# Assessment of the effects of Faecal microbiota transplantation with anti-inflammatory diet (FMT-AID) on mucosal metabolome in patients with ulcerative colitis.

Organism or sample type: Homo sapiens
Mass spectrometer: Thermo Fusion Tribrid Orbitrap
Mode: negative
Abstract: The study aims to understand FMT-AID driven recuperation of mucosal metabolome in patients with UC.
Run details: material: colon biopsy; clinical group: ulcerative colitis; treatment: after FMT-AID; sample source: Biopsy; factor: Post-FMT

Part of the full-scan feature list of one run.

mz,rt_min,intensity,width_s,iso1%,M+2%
230.0355,1.05,2.3e4,9,-,-
362.0318,1.05,2.2e4,25,-,-
443.0463,1.05,2.2e4,7,-,-
418.0420,1.05,1.8e4,21,-,-
160.0251,1.05,1.8e4,18,-,-
296.9963,1.05,1.7e4,9,-,-
98.0246,1.05,1.6e4,380,-,-
133.0183,1.05,1.5e4,19,-,-
129.0386,1.08,1.0e5,5,-,-
125.0010,1.08,5.0e4,19,-,-
197.8026,1.08,2.9e4,21,-,-
287.9582,1.08,2.0e4,14,-,-
332.0213,1.08,1.4e4,50,-,-
243.8135,1.11,5.0e4,25,-,-
146.9619,1.11,1.8e4,26,-,-
245.8103,1.11,1.6e4,21,-,-
155.8656,1.14,9.2e4,27,-,-
144.9234,1.14,9.0e4,23,-,-
100.9335,1.14,8.3e4,23,-,-
439.0162,1.14,6.5e4,11,-,-
241.8163,1.14,5.2e4,21,-,-
300.0398,1.14,5.2e4,49,-,-
377.0839,1.14,4.9e4,14,-,-
302.0107,1.14,3.3e4,33,-,-
261.8054,1.14,3.3e4,41,-,-
381.8119,1.14,2.8e4,7,-,-
132.9234,1.14,2.3e4,19,-,-
136.8928,1.14,2.2e4,21,-,-
172.8425,1.14,2.1e4,21,-,-
367.0455,1.14,1.8e4,9,-,-
167.8367,1.14,1.8e4,23,-,-
457.0522,1.14,1.7e4,25,-,-
154.8687,1.14,1.6e4,27,-,-
185.0221,1.14,1.1e4,25,-,-
453.1001,1.17,7.5e4,16,-,-
360.9982,1.17,4.4e4,14,-,-
355.0551,1.17,4.0e4,12,-,-
399.0811,1.17,3.1e4,12,-,-
396.0720,1.17,2.6e4,14,-,-
398.9980,1.17,2.6e4,14,-,-
280.0365,1.17,2.4e4,12,-,-
157.8628,1.17,2.4e4,51,-,-
206.8700,1.17,2.1e4,41,-,-
295.0938,1.17,1.8e4,14,-,-
194.9006,1.17,1.3e4,21,-,-
164.8394,1.17,1.2e4,14,-,-
237.9889,1.17,1.2e4,21,-,-
204.0336,1.20,1.7e4,11,-,-
200.9335,1.20,1.7e4,32,-,-
407.0944,1.20,1.6e4,11,-,-
345.9635,1.20,1.4e4,20,-,-
271.8270,1.20,1.4e4,14,-,-
322.9888,1.20,1.2e4,9,-,-
443.1074,1.23,2.7e4,14,-,-
241.7580,1.23,1.2e4,30,-,-
333.0942,1.26,7.0e4,14,-,-
78.9187,1.26,2.2e4,39,-,-
278.9879,1.26,1.3e4,7,-,-
317.9846,1.26,1.1e4,28,-,-
299.9158,1.26,8.8e3,14,-,-
297.9187,1.29,2.7e4,46,-,-
287.0523,1.29,2.6e4,41,-,-
80.9167,1.29,2.1e4,37,-,-
298.9630,1.29,1.7e4,27,-,-
208.8670,1.29,1.4e4,34,-,-
136.9176,1.29,1.4e4,32,-,-
217.8834,1.29,1.3e4,23,-,-
174.8395,1.32,1.7e4,23,-,-
266.9889,1.32,1.4e4,28,-,-
156.9673,1.32,1.1e4,11,-,-
222.8423,1.32,8.2e3,7,-,-
268.8704,1.35,2.5e4,39,-,-
310.9789,1.35,1.8e4,30,-,-
379.9850,1.35,1.2e4,23,-,-
275.8895,1.35,1.0e4,20,-,-
308.0107,1.35,7.7e3,9,-,-
221.8345,1.37,6.8e4,42,-,-
252.9054,1.37,3.4e4,30,-,-
445.8878,1.37,2.2e4,30,-,-
278.8992,1.37,1.4e4,21,-,-
290.9452,1.37,1.3e4,25,-,-
419.0681,1.37,1.2e4,9,-,-
281.0273,1.37,1.1e4,9,-,-
161.9135,1.37,1.1e4,11,-,-
156.8657,1.37,1.1e4,20,-,-
314.8964,1.37,1.0e4,11,-,-
254.9023,1.37,9.6e3,14,-,-
492.9234,1.37,9.1e3,20,-,-
225.8286,1.37,8.0e3,11,-,-
259.8083,1.40,9.8e4,37,-,-
257.8114,1.40,9.4e4,37,-,-
156.9252,1.40,9.1e4,34,-,-
198.9179,1.40,4.4e4,30,-,-
336.8877,1.40,2.4e4,23,-,-
172.9856,1.40,1.2e4,12,-,-
218.8959,1.40,1.2e4,27,-,-
283.8347,1.40,1.2e4,9,-,-
388.9586,1.40,9.4e3,14,-,-
228.9447,1.40,8.3e3,11,-,-
306.9399,1.40,8.1e3,12,-,-
223.8316,1.43,4.4e4,39,-,-
216.8988,1.43,3.1e4,37,-,-
231.8633,1.43,2.7e4,21,-,-
181.9472,1.43,1.4e4,25,-,-
408.9919,1.43,1.4e4,28,-,-
330.8705,1.43,1.3e4,23,-,-
498.9405,1.43,1.2e4,20,-,-
357.0125,1.43,1.1e4,9,-,-
521.0574,1.43,9.1e3,9,-,-
198.8881,1.43,7.8e3,9,-,-
164.9570,1.46,5.1e4,21,-,-
96.9716,1.46,3.4e4,14,-,-
259.0161,1.46,2.4e4,12,-,-
274.8874,1.46,2.0e4,21,-,-
241.8922,1.46,1.9e4,23,-,-
216.9191,1.46,1.9e4,37,-,-
226.9276,1.46,1.6e4,28,-,-
212.8869,1.46,1.5e4,36,-,-
196.0615,1.46,1.1e4,14,-,-
166.0179,1.49,4.9e4,53,-,-
173.5389,1.49,3.6e4,30,-,-
300.0257,1.49,3.1e4,16,-,-
258.9774,1.49,2.4e4,21,-,-
152.9863,1.49,2.3e4,36,-,-
96.9805,1.49,1.4e4,12,-,-
440.9519,1.49,1.4e4,21,-,-
322.0183,1.49,1.3e4,14,-,-
467.0445,1.49,1.3e4,14,-,-
434.0706,1.49,1.2e4,9,-,-
215.0674,1.49,9.5e3,18,-,-
132.0124,1.49,6.5e3,11,-,-
180.0666,1.52,6.3e4,16,-,-
146.9830,1.52,5.3e4,27,-,-
259.0146,1.52,5.1e4,14,-,-
541.0345,1.52,2.8e4,48,-,-
208.9836,1.52,2.7e4,32,-,-
208.9536,1.52,2.5e4,25,-,-
582.0747,1.52,2.3e4,11,-,-
613.1407,1.52,2.1e4,23,-,-
223.9181,1.52,1.9e4,11,-,-
259.0708,1.52,1.9e4,14,-,-
148.9800,1.52,1.7e4,11,-,-
176.0023,1.52,1.6e4,23,-,-
259.0331,1.52,1.5e4,21,-,-
532.0303,1.52,1.1e4,14,-,-
208.0181,1.52,9.2e3,14,-,-
318.9783,1.55,5.6e4,41,-,-
157.0118,1.55,3.7e4,11,-,-
347.9108,1.55,2.4e4,18,-,-
202.0357,1.55,2.2e4,23,-,-
218.9825,1.55,2.2e4,7,-,-
238.0255,1.55,1.8e4,16,-,-
383.8875,1.55,1.7e4,37,-,-
346.9918,1.55,1.7e4,32,-,-
195.8056,1.55,1.6e4,39,-,-
233.9470,1.55,1.5e4,14,-,-
436.9401,1.55,1.4e4,21,-,-
261.0730,1.55,1.3e4,14,-,-
357.9396,1.55,1.3e4,9,-,-
327.0101,1.58,6.2e4,16,-,-
358.0911,1.58,4.6e4,36,-,-
166.9751,1.58,3.1e4,60,-,-
248.0542,1.58,1.6e4,14,-,-
380.0034,1.58,1.6e4,18,-,-
179.8419,1.58,1.3e4,11,-,-
362.0318,1.58,1.3e4,11,-,-
277.7701,1.58,1.2e4,25,-,-
419.8643,1.58,1.1e4,12,-,-
374.9398,1.58,1.1e4,11,-,-
230.0153,1.58,9.9e3,11,-,-
214.8841,1.58,8.4e3,28,-,-
226.9965,1.58,7.5e3,12,-,-
226.8241,1.58,6.7e3,21,-,-
224.8270,1.61,2.3e4,28,-,-
227.8945,1.61,1.9e4,27,-,-
307.9474,1.61,1.6e4,48,-,-
378.9519,1.61,1.2e4,16,-,-
275.8799,1.61,1.1e4,21,-,-
337.0557,1.61,9.7e3,16,-,-
156.0302,1.61,9.3e3,20,-,-
253.8270,1.61,8.9e3,25,-,-
170.8709,1.61,8.4e3,14,-,-
265.8511,1.64,2.5e4,18,-,-
222.8299,1.64,2.2e4,30,-,-
219.8455,1.64,2.0e4,30,-,-
267.8481,1.64,1.5e4,20,-,-
279.7672,1.64,1.2e4,25,-,-
199.8994,1.64,1.0e4,25,-,-
427.0511,1.64,9.1e3,12,-,-
232.9148,1.64,8.7e3,11,-,-
286.9707,1.64,8.5e3,12,-,-
242.9438,1.64,6.2e3,9,-,-
102.9567,1.67,8.8e4,34,-,-
215.8686,1.67,8.6e4,23,-,-
225.8974,1.67,7.7e4,23,-,-
125.8731,1.67,4.4e4,32,-,-
166.9244,1.67,4.1e4,20,-,-
197.9024,1.67,3.7e4,23,-,-
217.0831,1.67,2.8e4,16,-,-
135.9019,1.67,2.8e4,30,-,-
197.8133,1.67,2.5e4,25,-,-
374.0496,1.67,2.4e4,66,-,-
119.9469,1.67,2.2e4,35,-,-
195.8163,1.67,2.2e4,25,-,-
441.6815,1.67,1.8e4,14,-,-
133.0505,1.67,1.6e4,60,-,-
229.8745,1.67,1.5e4,20,-,-
168.9439,1.67,1.4e4,14,-,-
189.8708,1.67,1.4e4,25,-,-
221.8425,1.67,1.4e4,28,-,-
199.8107,1.67,1.2e4,9,-,-
273.9961,1.67,1.1e4,35,-,-
256.9965,1.67,1.0e4,12,-,-
311.0380,1.67,9.8e3,25,-,-
181.9175,1.67,9.8e3,11,-,-
188.9076,1.67,9.8e3,18,-,-
150.0230,1.67,8.4e3,18,-,-
130.0590,1.67,8.0e3,16,-,-
241.7935,1.67,7.7e3,20,-,-
217.8657,1.70,5.9e4,21,-,-
154.9187,1.70,2.5e4,21,-,-
224.9799,1.70,2.5e4,9,-,-
138.9332,1.70,2.1e4,18,-,-
203.8444,1.70,2.1e4,28,-,-
179.8418,1.70,2.0e4,14,-,-
439.6845,1.70,1.9e4,11,-,-
266.9466,1.70,1.8e4,11,-,-
162.8422,1.70,1.6e4,21,-,-
164.8394,1.70,1.5e4,18,-,-
358.0087,1.70,1.4e4,30,-,-
202.8026,1.70,1.3e4,23,-,-
222.8860,1.70,1.1e4,11,-,-
221.9028,1.70,1.1e4,25,-,-
159.8600,1.70,1.1e4,43,-,-
410.0473,1.70,1.0e4,35,-,-
137.8989,1.70,9.5e3,25,-,-
351.0621,1.70,9.2e3,12,-,-
154.0509,1.70,9.0e3,21,-,-
138.0560,1.70,8.1e3,12,-,-
94.9249,1.73,1.0e5,21,-,-
154.8985,1.73,8.9e4,16,-,-
196.8115,1.73,7.3e4,30,-,-
156.8955,1.73,6.2e4,16,-,-
203.7991,1.73,3.6e4,30,-,-
104.9537,1.73,2.8e4,34,-,-
163.8469,1.73,2.6e4,27,-,-
127.8702,1.73,2.5e4,30,-,-
197.8038,1.73,2.5e4,12,-,-
91.0132,1.73,2.3e4,28,-,-
187.8737,1.73,2.2e4,25,-,-
150.8866,1.73,1.7e4,12,-,-
146.8667,1.73,1.7e4,12,-,-
293.9821,1.73,1.2e4,48,-,-
213.8530,1.73,1.1e4,16,-,-
158.8928,1.73,1.0e4,19,-,-
176.8842,1.73,8.7e3,19,-,-
90.9938,1.76,2.9e4,18,-,-
197.7769,1.76,2.3e4,18,-,-
174.8872,1.76,2.2e4,27,-,-
135.0133,1.76,1.9e4,11,-,-
135.0278,1.76,1.9e4,11,-,-
195.7805,1.76,1.8e4,18,-,-
96.9220,1.76,1.8e4,20,-,-
152.8837,1.76,1.7e4,14,-,-
144.8696,1.76,1.4e4,11,-,-
191.0141,1.76,1.3e4,12,-,-
231.9995,1.76,1.3e4,28,-,-
219.8627,1.76,9.5e3,11,-,-
257.9606,1.76,8.6e3,12,-,-
92.0077,1.76,7.1e3,18,-,-
286.9254,1.79,4.1e4,14,-,-
288.9225,1.79,4.0e4,14,-,-
164.8361,1.79,3.3e4,27,-,-
192.9900,1.79,2.7e4,18,-,-
135.0350,1.79,2.2e4,21,-,-
177.8448,1.79,2.1e4,27,-,-
290.9194,1.79,1.5e4,12,-,-
199.8104,1.79,1.3e4,28,-,-
211.8309,1.79,1.1e4,25,-,-
310.9693,1.79,1.0e4,23,-,-
351.8617,1.79,1.0e4,12,-,-
254.9523,1.79,9.7e3,19,-,-
165.8440,1.79,9.4e3,19,-,-
206.0493,1.79,9.2e3,14,-,-
254.9811,1.79,8.7e3,12,-,-
121.9439,1.79,8.3e3,18,-,-
248.9785,1.82,7.5e4,16,-,-
136.0282,1.82,4.8e4,12,-,-
315.8848,1.82,4.2e4,16,-,-
181.0367,1.82,3.7e4,18,-,-
197.8026,1.82,3.3e4,25,-,-
92.0253,1.82,3.3e4,12,-,-
250.9489,1.82,3.1e4,16,-,-
317.8819,1.82,2.9e4,16,-,-
250.9756,1.82,2.5e4,18,-,-
252.9458,1.82,2.4e4,14,-,-
234.9567,1.82,2.2e4,9,-,-
237.9358,1.82,2.2e4,14,-,-
203.0188,1.82,1.7e4,19,-,-
270.9605,1.82,1.7e4,16,-,-
239.9329,1.82,1.6e4,11,-,-
256.0941,1.82,1.5e4,16,-,-
184.9548,1.82,1.1e4,21,-,-
235.9183,1.82,1.1e4,18,-,-
277.9127,1.82,1.0e4,14,-,-
199.8364,1.82,8.5e3,11,-,-
405.0288,1.82,7.4e3,7,-,-
128.0513,1.85,7.5e4,14,-,-
161.8498,1.85,2.7e4,28,-,-
91.0133,1.85,2.6e4,30,-,-
249.9617,1.85,2.4e4,16,-,-
191.0155,1.85,1.7e4,14,-,-
197.8403,1.85,1.7e4,19,-,-
135.0140,1.85,1.6e4,9,-,-
240.0280,1.85,1.6e4,14,-,-
288.9873,1.85,1.3e4,25,-,-
379.9913,1.85,1.3e4,9,-,-
195.7811,1.85,1.3e4,7,-,-
191.0495,1.85,1.1e4,14,-,-
264.9262,1.85,9.7e3,9,-,-
243.7907,1.85,7.6e3,12,-,-
300.9029,1.85,7.5e3,14,-,-
214.0487,1.85,6.4e3,27,-,-
247.9646,1.88,7.3e4,18,-,-
128.0499,1.88,3.1e4,9,-,-
262.9291,1.88,3.0e4,14,-,-
243.9527,1.88,1.6e4,14,-,-
197.7776,1.88,1.5e4,7,-,-
344.0146,1.88,1.2e4,11,-,-
122.8940,1.88,1.2e4,28,-,-
201.0518,1.88,1.1e4,28,-,-
312.9116,1.88,9.5e3,14,-,-
253.9081,1.88,9.1e3,11,-,-
201.9679,1.88,8.5e3,9,-,-
128.0322,1.91,1.0e5,21,-,-
128.0189,1.91,1.0e5,7,-,-
342.0444,1.91,6.3e4,14,-,-
272.9579,1.91,3.9e4,35,-,-
372.9740,1.91,3.0e4,12,-,-
331.0018,1.91,2.6e4,12,-,-
210.0173,1.91,2.4e4,19,-,-
197.8139,1.91,2.3e4,18,-,-
128.0463,1.91,2.3e4,11,-,-
128.4213,1.91,2.1e4,12,-,-
127.8760,1.91,1.7e4,16,-,-
128.0417,1.91,1.6e4,16,-,-
345.9662,1.91,1.6e4,11,-,-
350.8853,1.91,1.5e4,14,-,-
394.9559,1.91,1.4e4,14,-,-
161.0645,1.91,1.4e4,11,-,-
326.0649,1.91,1.4e4,14,-,-
309.9896,1.91,1.3e4,7,-,-
181.8374,1.91,1.2e4,23,-,-
315.9520,1.91,1.2e4,18,-,-
298.9059,1.91,1.1e4,16,-,-
219.9318,1.91,1.1e4,9,-,-
309.9554,1.91,1.1e4,11,-,-
245.9500,1.91,1.0e4,11,-,-
217.9313,1.91,7.1e3,7,-,-
435.9587,1.91,7.0e3,9,-,-
252.9003,1.94,7.3e4,14,-,-
247.9943,1.94,7.2e4,21,-,-
259.8164,1.94,5.5e4,30,-,-
247.9848,1.94,4.5e4,23,-,-
254.8974,1.94,4.5e4,14,-,-
286.8817,1.94,3.8e4,9,-,-
337.0187,1.94,2.8e4,11,-,-
267.9533,1.94,2.8e4,23,-,-
424.0679,1.94,2.6e4,12,-,-
191.0249,1.94,2.3e4,25,-,-
294.8681,1.94,2.1e4,9,-,-
348.8883,1.94,2.0e4,12,-,-
347.0475,1.94,1.8e4,16,-,-
221.8518,1.94,1.5e4,23,-,-
126.0196,1.94,1.4e4,37,-,-
191.0242,1.94,1.4e4,25,-,-
253.9816,1.94,1.4e4,18,-,-
258.8191,1.94,1.3e4,9,-,-
430.0846,1.94,1.3e4,7,-,-
74.0246,1.94,1.2e4,43,-,-
381.9430,1.94,9.9e3,9,-,-
342.0340,1.94,9.2e3,7,-,-
332.9988,1.94,7.6e3,9,-,-
213.0130,1.97,4.3e4,37,-,-
348.0183,1.97,4.1e4,14,-,-
128.0484,1.97,2.8e4,9,-,-
127.6505,1.97,2.1e4,12,-,-
441.0843,1.97,1.5e4,9,-,-
128.1945,1.97,1.5e4,16,-,-
137.8917,1.97,1.4e4,11,-,-
228.9679,1.97,8.6e3,27,-,-
114.0559,1.97,8.4e3,32,-,-
128.0191,2.00,8.6e4,11,-,-
246.9346,2.00,4.2e4,9,-,-
135.8947,2.00,4.2e4,11,-,-
132.9001,2.00,2.1e4,7,-,-
191.0147,2.00,1.9e4,23,-,-
228.9608,2.00,1.6e4,18,-,-
350.0154,2.00,1.6e4,9,-,-
290.9291,2.00,1.6e4,25,-,-
